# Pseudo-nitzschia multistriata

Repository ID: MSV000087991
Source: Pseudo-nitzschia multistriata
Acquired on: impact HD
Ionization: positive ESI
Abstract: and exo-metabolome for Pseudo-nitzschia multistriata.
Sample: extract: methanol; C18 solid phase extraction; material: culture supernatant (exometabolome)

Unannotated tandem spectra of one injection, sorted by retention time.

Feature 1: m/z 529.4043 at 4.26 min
pk 529.404 100
pk 527.390 18
pk 310.293 8
pk 218.127 4
pk 119.046 3
pk 298.293 3
pk 282.167 3
pk 473.263 3
pk 246.079 2
pk 253.085 2
pk 111.040 2
pk 209.059 2
pk 179.075 2
pk 194.062 2
pk 195.072 2
pk 209.084 2
pk 510.260 2
pk 233.144 2
pk 311.292 2
pk 123.043 2
pk 117.031 2
pk 343.160 2
pk 133.050 2
pk 526.367 2
pk 473.392 2
pk 109.061 2
pk 121.065 2
pk 145.066 2
pk 211.066 2
pk 237.088 2
pk 133.065 2
pk 229.077 2
pk 377.198 2
pk 391.199 2
pk 527.301 2
pk 163.116 2

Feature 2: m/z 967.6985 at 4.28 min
pk 967.698 100
pk 965.681 4
pk 173.124 1
pk 174.129 1
pk 115.073 1

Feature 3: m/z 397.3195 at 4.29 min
pk 397.319 100
pk 357.135 9
pk 298.298 6
pk 109.059 5
pk 119.047 4
pk 209.053 4
pk 121.064 4
pk 310.300 3
pk 148.056 3
pk 123.078 3
pk 363.154 3
pk 223.075 3
pk 113.020 3
pk 265.084 2
pk 135.080 2
pk 197.050 2
pk 395.295 2
pk 123.040 2
pk 175.083 2
pk 228.247 2
pk 239.102 2
pk 251.107 2
pk 312.232 2
pk 229.084 2

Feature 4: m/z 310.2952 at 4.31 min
pk 310.295 100
pk 71.997 27
pk 128.069 15
pk 114.052 13
pk 142.088 11
pk 156.106 9
pk 170.125 4
pk 81.025 4
pk 198.161 3
pk 226.193 3
pk 100.033 3
pk 251.105 3
pk 116.068 3
pk 163.114 3
pk 83.041 2
pk 184.145 2
pk 228.207 2
pk 308.181 2
pk 109.060 2
pk 212.175 2
pk 142.904 2
pk 254.224 2
pk 72.999 2
pk 308.223 2
pk 253.121 2
pk 126.063 1
pk 95.043 1
pk 97.027 1
pk 97.057 1
pk 149.065 1
pk 123.082 1
pk 293.161 1
pk 159.085 1
pk 167.964 1
pk 308.143 1
pk 209.090 1

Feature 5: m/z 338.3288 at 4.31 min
pk 256.243 100
pk 338.329 22
pk 257.247 17

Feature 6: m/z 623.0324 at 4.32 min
pk 623.031 100
pk 540.004 93
pk 284.278 75
pk 338.329 49
pk 558.011 39
pk 477.983 34
pk 475.984 24
pk 393.960 19
pk 455.983 18
pk 413.967 16
pk 285.281 15
pk 339.334 14
pk 541.005 14
pk 331.941 14
pk 415.964 12
pk 256.243 11
pk 621.426 8
pk 289.929 7
pk 457.976 6
pk 353.942 6
pk 351.946 6
pk 329.945 6
pk 291.923 5
pk 269.922 5
pk 290.913 5
pk 247.914 4
pk 352.931 4
pk 311.930 4
pk 478.987 4
pk 559.019 4
pk 287.930 4
pk 285.934 4
pk 310.301 4
pk 309.936 4

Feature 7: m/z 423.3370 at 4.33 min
pk 423.337 100
pk 421.246 23
pk 256.243 20
pk 338.331 12
pk 237.089 9
pk 421.295 6
pk 380.371 6
pk 107.046 6
pk 209.053 6
pk 343.121 5
pk 88.068 5
pk 123.010 5
pk 404.323 5
pk 277.119 4
pk 257.252 4
pk 121.027 4
pk 351.187 4
pk 261.126 4
pk 147.080 4
pk 393.158 4
pk 295.135 4
pk 223.071 4
pk 167.966 4
pk 421.355 4
pk 193.056 4
pk 307.154 4
pk 175.112 4
pk 163.044 3
pk 183.036 3
pk 221.094 3
pk 279.096 3
pk 293.120 3
pk 421.193 3
pk 109.060 3
pk 307.096 3
pk 280.122 3

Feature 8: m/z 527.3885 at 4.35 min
pk 527.387 100
pk 197.093 29
pk 525.368 22
pk 525.279 18
pk 524.854 16
pk 524.352 15
pk 192.109 9
pk 198.096 8
pk 197.052 8
pk 267.101 8
pk 124.048 7
pk 237.090 7
pk 524.608 6
pk 209.054 6
pk 361.187 6
pk 394.084 6
pk 97.024 5
pk 177.060 4
pk 249.085 4
pk 125.059 4
pk 221.095 4
pk 235.115 4
pk 524.280 4
pk 196.089 4
pk 253.079 4
pk 127.042 3
pk 182.057 3
pk 229.125 3
pk 124.986 3
pk 353.180 3
pk 137.062 3
pk 364.341 3
pk 137.095 3
pk 167.962 3
pk 88.068 3
pk 102.084 3

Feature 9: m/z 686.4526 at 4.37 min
pk 364.345 100
pk 686.451 85
pk 324.311 75
pk 365.348 19
pk 325.318 12
pk 177.083 8
pk 338.332 6
pk 133.050 6
pk 510.483 6
pk 295.132 5
pk 89.015 5
pk 413.258 4
pk 221.114 4
pk 295.099 4
pk 683.485 4
pk 297.116 4

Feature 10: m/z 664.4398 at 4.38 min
pk 664.439 100
pk 364.346 9
pk 133.050 8
pk 471.127 6
pk 662.453 6
pk 177.085 5
pk 144.043 4
pk 298.294 4
pk 365.349 4
pk 89.015 3
pk 495.258 3
pk 661.482 3
pk 338.330 2
pk 607.385 2
pk 299.297 2
pk 551.325 2
pk 661.433 2
pk 221.117 2
pk 421.233 2
pk 525.283 2
pk 661.359 2
pk 369.300 1
pk 178.086 1
pk 620.404 1
pk 657.364 1
pk 188.074 1
pk 608.390 1
pk 377.206 1
pk 552.338 1

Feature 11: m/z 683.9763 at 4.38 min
pk 324.312 100
pk 364.347 75
pk 295.097 9
pk 295.134 8
pk 365.352 8
pk 325.319 8
pk 681.340 6
pk 293.121 5
pk 133.049 5
pk 148.990 5
pk 681.444 5
pk 89.014 4

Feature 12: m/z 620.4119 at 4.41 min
pk 620.412 100
pk 540.003 45
pk 558.017 18
pk 477.983 17
pk 364.350 17
pk 617.447 9
pk 455.980 9
pk 133.052 8
pk 89.016 8
pk 284.279 8
pk 618.327 8
pk 393.960 7
pk 541.002 6
pk 475.981 6
pk 177.084 6
pk 421.233 5
pk 415.965 5
pk 256.243 5
pk 617.336 5
pk 618.464 5
pk 413.975 5
pk 576.391 4
pk 255.155 4
pk 618.397 4
pk 97.060 4
pk 576.889 4
pk 338.332 3
pk 188.077 3
pk 85.057 3
pk 269.116 3
pk 365.347 3

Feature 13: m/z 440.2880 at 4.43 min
pk 440.286 100
pk 280.152 50
pk 358.206 24
pk 364.346 19
pk 438.499 17
pk 362.239 10
pk 281.155 8
pk 359.205 7
pk 363.240 6
pk 357.141 4
pk 167.962 4
pk 437.226 4
pk 295.134 4
pk 173.050 4
pk 438.232 3
pk 360.212 3
pk 438.288 3
pk 362.187 3
pk 221.091 3
pk 193.057 3
pk 95.044 3
pk 265.084 3
pk 381.178 3
pk 123.005 2
pk 393.310 2
pk 139.076 2
pk 338.332 2
pk 293.120 2
pk 321.157 2
pk 437.283 2
pk 235.110 2
pk 312.306 2

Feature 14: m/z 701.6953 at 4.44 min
pk 364.346 100
pk 352.345 36
pk 338.328 31
pk 365.349 26
pk 336.313 16
pk 339.331 7
pk 353.348 6
pk 340.342 5
pk 337.318 5
pk 270.261 4
pk 366.351 4

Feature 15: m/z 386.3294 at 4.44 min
pk 386.330 100
pk 271.225 28
pk 384.318 25
pk 100.070 19
pk 135.080 18
pk 384.263 18
pk 182.128 17
pk 306.264 16
pk 81.025 16
pk 343.120 15
pk 168.103 13
pk 111.040 12
pk 121.065 12
pk 95.042 12
pk 93.025 12
pk 247.129 12
pk 137.059 11
pk 384.361 11
pk 163.116 9
pk 175.125 9
pk 100.034 9
pk 224.178 9
pk 151.120 8
pk 119.047 8
pk 181.056 8
pk 105.029 8
pk 123.007 8
pk 175.027 8
pk 289.233 8
pk 98.943 7
pk 133.064 7
pk 250.195 7
pk 109.027 7
pk 183.036 7
pk 173.048 7
pk 383.237 7

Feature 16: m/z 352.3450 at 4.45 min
pk 270.260 100
pk 352.345 20
pk 271.264 18
pk 199.940 4

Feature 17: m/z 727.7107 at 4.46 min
pk 364.346 100
pk 365.349 27
pk 685.437 7

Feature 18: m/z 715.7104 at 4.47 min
pk 405.307 100
pk 403.293 58
pk 352.347 50
pk 364.344 47
pk 407.324 28
pk 404.296 26
pk 406.312 25
pk 713.485 23
pk 312.313 14
pk 401.272 13
pk 365.348 12
pk 408.330 10
pk 184.046 9
pk 313.317 9
pk 522.483 9
pk 353.347 9
pk 324.312 8
pk 713.569 7
pk 227.102 7
pk 536.506 6
pk 311.142 6
pk 563.380 5
pk 209.054 5
pk 195.071 5
pk 161.085 5
pk 270.254 5
pk 439.190 5
pk 117.055 5
pk 447.290 5
pk 576.500 4
pk 189.088 4
pk 713.391 4
pk 409.349 4

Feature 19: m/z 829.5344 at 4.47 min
pk 829.534 100
pk 331.085 23
pk 575.305 13
pk 349.096 6
pk 312.310 5
pk 521.408 4
pk 576.304 4
pk 522.413 3
pk 184.045 2
pk 209.055 2
pk 227.182 2
pk 702.536 2
pk 125.060 2
pk 332.085 2
pk 465.313 2
pk 311.129 2
pk 115.035 2
pk 251.105 2
pk 223.072 2
pk 578.301 2
pk 658.480 2
pk 166.071 2
pk 191.041 2
pk 338.340 2
pk 311.167 2
pk 193.054 2

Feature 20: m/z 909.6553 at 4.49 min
pk 909.655 100
pk 133.050 2
pk 821.604 2
pk 89.015 1
pk 177.084 1
pk 312.310 1
pk 907.635 1
pk 822.601 1
pk 134.052 1
pk 99.072 1
pk 906.698 1

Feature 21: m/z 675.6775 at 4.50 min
pk 312.311 100
pk 364.346 92
pk 365.349 25
pk 313.314 22

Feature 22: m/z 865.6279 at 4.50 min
pk 865.628 100
pk 89.016 1
pk 133.050 1
pk 563.374 1
pk 862.682 1
pk 777.578 1
pk 427.241 1

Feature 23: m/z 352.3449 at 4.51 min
pk 270.260 100
pk 271.263 19
pk 352.345 16
pk 199.940 10

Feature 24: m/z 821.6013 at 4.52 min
pk 821.601 100
pk 133.051 1

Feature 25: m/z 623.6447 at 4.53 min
pk 622.029 100
pk 312.310 15
pk 540.003 13
pk 477.984 4

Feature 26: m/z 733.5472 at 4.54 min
pk 733.547 100

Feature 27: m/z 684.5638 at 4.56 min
pk 133.050 100
pk 89.016 47
pk 177.084 46
pk 667.540 16
pk 684.566 12
pk 341.328 12
pk 85.057 12
pk 415.245 11
pk 141.129 9
pk 221.115 8
pk 668.541 8
pk 411.153 7
pk 117.054 7
pk 385.357 6
pk 113.095 6
pk 87.000 5
pk 134.055 5
pk 183.183 5
pk 357.133 5
pk 505.318 5
pk 178.088 5
pk 239.129 5
pk 547.282 4
pk 283.156 4

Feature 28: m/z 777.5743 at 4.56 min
pk 777.574 100
pk 775.555 9
pk 184.047 7
pk 689.524 7
pk 774.504 6
pk 293.152 3
pk 774.568 3
pk 207.067 3
pk 437.199 2
pk 775.456 2
pk 643.343 2
pk 715.482 2
pk 323.131 2
pk 621.410 2
pk 123.003 2
pk 154.018 2
pk 379.193 2
pk 249.107 2
pk 423.185 2
pk 89.017 2
pk 311.131 2
pk 281.096 2
pk 357.136 2
pk 309.146 2
pk 439.202 2
pk 329.162 2
pk 447.287 2
pk 133.048 2
pk 442.298 2
pk 549.352 2
pk 165.060 2
pk 641.347 2
pk 295.131 2
pk 679.457 2
pk 151.041 2
pk 221.098 2

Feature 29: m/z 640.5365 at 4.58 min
pk 473.289 100
pk 487.303 94
pk 505.317 47
pk 209.093 41
pk 149.063 39
pk 133.050 37
pk 241.086 33
pk 488.307 32
pk 177.062 29
pk 441.261 29
pk 201.142 27
pk 474.291 24
pk 459.308 23
pk 89.016 21
pk 181.093 20
pk 413.263 18
pk 227.105 17
pk 213.086 17
pk 177.081 16
pk 427.280 14
pk 199.053 13
pk 287.130 13
pk 255.102 12
pk 506.320 12
pk 241.122 12
pk 121.063 11
pk 195.075 11
pk 137.098 10
pk 178.068 10
pk 395.252 9
pk 489.305 8
pk 475.289 8
pk 245.065 7
pk 167.076 7
pk 227.050 7
pk 287.078 7

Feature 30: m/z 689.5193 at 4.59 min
pk 689.521 100
pk 686.437 13
pk 357.135 9
pk 687.450 8
pk 487.306 8
pk 687.512 8
pk 473.297 6
pk 318.912 4
pk 177.061 4
pk 506.314 3
pk 505.317 3
pk 336.921 3
pk 210.097 3
pk 181.056 3
pk 358.143 3
pk 209.046 3
pk 603.475 3
pk 627.522 3
pk 381.178 2
pk 375.148 2
pk 255.102 2
pk 601.456 2
pk 329.146 2
pk 334.932 2
pk 369.169 2
pk 313.148 2
pk 153.060 2
pk 475.286 2
pk 488.305 2
pk 168.046 2
pk 115.036 2
pk 81.024 2
pk 149.061 2
pk 184.048 2
pk 267.093 2
pk 121.064 2

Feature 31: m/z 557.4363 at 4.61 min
pk 557.437 100
pk 555.420 14
pk 195.071 1
pk 283.248 1
pk 371.148 1
pk 123.005 1
pk 251.105 1
pk 237.088 1
pk 197.050 1
pk 133.051 1
pk 179.075 1
pk 359.162 1
pk 199.937 1
pk 209.052 1
pk 357.136 1
pk 384.319 1
pk 267.101 1

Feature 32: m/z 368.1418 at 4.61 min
pk 199.939 100
pk 165.947 27
pk 166.955 25
pk 201.935 11
pk 200.942 10

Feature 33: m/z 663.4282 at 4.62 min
pk 527.299 100
pk 663.429 35
pk 528.301 24
pk 359.099 20
pk 660.513 19
pk 529.301 9
pk 495.259 8
pk 182.027 6
pk 661.509 5
pk 551.324 5
pk 223.071 4
pk 195.037 4

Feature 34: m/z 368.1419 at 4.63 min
pk 199.939 100
pk 165.947 27
pk 166.955 25
pk 201.936 12
pk 284.277 12
pk 200.942 10

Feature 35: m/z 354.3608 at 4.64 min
pk 354.360 100
pk 284.277 47
pk 285.283 11
pk 103.036 9
pk 270.263 5
pk 352.348 4
pk 102.050 4
pk 352.295 4
pk 121.060 3
pk 88.033 3
pk 89.015 3
pk 83.039 3
pk 123.040 2
pk 295.104 2
pk 221.089 2
pk 295.129 2
pk 223.070 2
pk 123.004 2
pk 86.999 2

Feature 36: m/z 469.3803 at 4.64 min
pk 469.381 100
pk 279.880 55
pk 281.877 21
pk 215.929 12
pk 246.899 7
pk 280.879 6
pk 302.898 6
pk 289.875 4
pk 217.926 3
pk 261.869 3
pk 467.270 3
pk 467.303 3
pk 467.371 3
pk 429.308 3
pk 304.890 3
pk 209.054 2
pk 467.217 2

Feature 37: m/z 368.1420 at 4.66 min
pk 199.940 100
pk 284.277 39
pk 165.947 27
pk 166.955 25
pk 201.936 12
pk 200.942 10
pk 285.281 10
pk 366.362 8

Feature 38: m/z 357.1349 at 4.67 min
pk 357.135 100
pk 87.977 7
pk 355.268 6
pk 355.362 5
pk 99.005 4
pk 284.275 3
pk 354.352 3
pk 121.062 3
pk 355.212 3
pk 125.052 3
pk 211.076 3
pk 123.039 3
pk 109.025 3
pk 316.910 3
pk 131.050 3
pk 159.086 3
pk 228.965 2
pk 207.207 2
pk 301.162 2

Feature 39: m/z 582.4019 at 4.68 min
pk 582.402 100
pk 173.125 4
pk 366.361 2
pk 115.073 2
pk 216.114 1
pk 218.129 1
pk 311.196 1
pk 231.174 1
pk 369.253 1
pk 485.343 1
pk 579.425 1

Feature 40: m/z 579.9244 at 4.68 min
pk 173.125 100
pk 366.361 72
pk 115.073 57
pk 216.114 38
pk 218.130 30
pk 231.175 25
pk 174.127 22
pk 117.052 20
pk 331.192 17
pk 369.252 17
pk 429.269 17
pk 371.227 16
pk 478.864 15
pk 233.150 14
pk 577.384 13
pk 357.133 12
pk 80.985 12
pk 496.865 12
pk 545.363 12
pk 322.901 11
pk 387.259 11
